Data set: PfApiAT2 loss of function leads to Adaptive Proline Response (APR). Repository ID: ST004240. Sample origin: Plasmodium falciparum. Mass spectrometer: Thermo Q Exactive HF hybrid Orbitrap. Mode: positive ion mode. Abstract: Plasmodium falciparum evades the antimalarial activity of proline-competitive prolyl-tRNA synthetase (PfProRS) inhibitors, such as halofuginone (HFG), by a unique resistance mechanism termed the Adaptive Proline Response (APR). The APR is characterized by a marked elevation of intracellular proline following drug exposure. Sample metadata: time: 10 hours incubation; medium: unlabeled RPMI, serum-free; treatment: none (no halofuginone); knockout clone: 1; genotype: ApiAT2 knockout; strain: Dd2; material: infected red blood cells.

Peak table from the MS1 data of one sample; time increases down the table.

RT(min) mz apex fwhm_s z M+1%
3.00 654.150 3.1e6 25 - -
3.00 74.352 1.6e6 7 - -
3.00 673.182 9.0e5 25 1 17
3.00 650.157 6.8e5 23 - -
3.00 74.463 5.2e5 2 - -
3.00 72.460 4.3e5 6 - -
3.00 74.574 4.1e5 9 - -
3.01 74.096 5.7e5 2 - -
3.02 74.463 5.0e5 1 - -
3.02 72.460 3.6e5 1 - -
3.02 124.087 3.6e6 2 - -
3.03 656.156 2.8e5 23 - -
3.03 690.106 2.7e5 2 1 32
3.04 74.096 5.8e5 2 - -
3.04 74.463 5.5e5 3 - -
3.04 72.460 4.2e5 2 - -
3.04 651.143 1.8e6 35 - -
3.04 616.155 9.2e5 10 - -
3.04 616.135 7.0e5 18 1 35
3.04 118.065 6.5e5 3 - -
3.04 74.351 5.4e5 7 - -
3.04 616.229 4.4e5 6 - -
3.07 74.574 3.8e5 2 - -
3.08 74.574 4.2e5 8 - -
3.09 74.352 1.5e6 2 - -
3.09 655.153 1.2e6 25 - -
3.09 616.123 6.8e5 19 1 41
3.09 74.096 6.7e5 2 - -
3.09 118.065 6.3e5 2 - -
3.09 72.460 4.5e5 3 - -
3.09 665.168 3.5e5 15 - -
3.13 74.352 1.4e6 3 - -
3.13 108.081 6.0e5 13 - -
3.13 72.460 3.7e5 2 - -
3.14 669.155 5.5e5 19 - -
3.15 72.460 3.6e5 2 - -
3.15 74.352 1.3e6 3 - -
3.17 118.065 7.2e5 5 - -
3.18 74.096 6.7e5 3 - -
3.18 668.146 1.1e6 29 - -
3.19 684.141 2.8e5 11 - -
3.19 113.035 5.5e5 3 - -
3.20 118.065 6.5e5 2 - -
3.20 74.574 3.4e5 3 - -
3.20 108.081 7.0e5 4 - -
3.22 74.352 1.3e6 1 - -
3.22 72.460 3.5e5 3 - -
3.23 74.574 3.5e5 7 - -
3.23 616.228 3.7e5 11 - -
3.24 74.352 1.2e6 2 - -
3.27 674.133 1.2e6 12 - -
3.28 676.131 4.8e5 10 - -
3.28 670.148 3.0e5 20 - -
3.28 667.139 9.7e5 24 - -
3.28 699.207 5.0e5 20 1 47
3.28 666.130 4.7e5 18 - -
3.28 72.460 2.8e5 2 - -
3.28 675.136 4.4e5 12 - -
3.32 108.081 1.1e6 2 - -
3.32 74.096 1.1e6 10 - -
3.32 220.118 6.5e5 15 - -
3.33 355.063 1.9e6 23 1 22
3.33 192.051 5.4e5 23 - -
3.33 631.161 3.4e5 17 - -
3.34 108.081 1.1e6 2 - -
3.34 186.213 2.7e5 5 - -
3.36 108.081 1.2e6 2 - -
3.36 245.076 7.0e5 10 1 12
3.38 74.096 1.2e6 6 - -
3.38 347.123 7.7e5 11 - -
3.38 107.070 2.9e5 18 - -
3.39 114.092 4.9e5 4 - -
3.40 186.213 2.9e5 8 - -
3.41 212.164 1.1e6 23 1 13
3.43 114.092 1.2e6 2 - -
3.44 186.214 3.1e5 6 - -
3.44 108.081 1.3e6 1 - -
3.44 144.065 5.4e5 3 - -
3.47 114.092 2.6e6 2 - -
3.47 113.035 1.8e6 5 - -
3.47 170.081 3.4e5 15 - -
3.47 152.070 3.3e5 11 - -
3.48 186.214 2.8e5 3 - -
3.49 124.087 3.4e6 1 - -
3.50 186.228 2.8e5 13 - -
3.52 144.065 5.7e5 12 - -
3.52 186.213 3.4e5 8 - -
3.52 74.096 1.3e6 6 - -
3.55 114.092 2.9e6 5 1 8
3.55 257.222 3.4e5 18 - -
3.56 108.081 1.6e6 5 - -
3.56 186.213 3.5e5 4 - -
3.56 686.176 3.9e5 14 - -
3.56 163.133 1.4e6 7 - -
3.56 274.176 3.7e5 22 - -
3.57 80.049 1.1e6 2 - -
3.57 114.092 2.9e6 9 - -
3.57 208.064 1.1e6 15 1 8
3.58 632.170 1.9e6 17 1 42
3.58 687.171 3.3e5 14 1 39
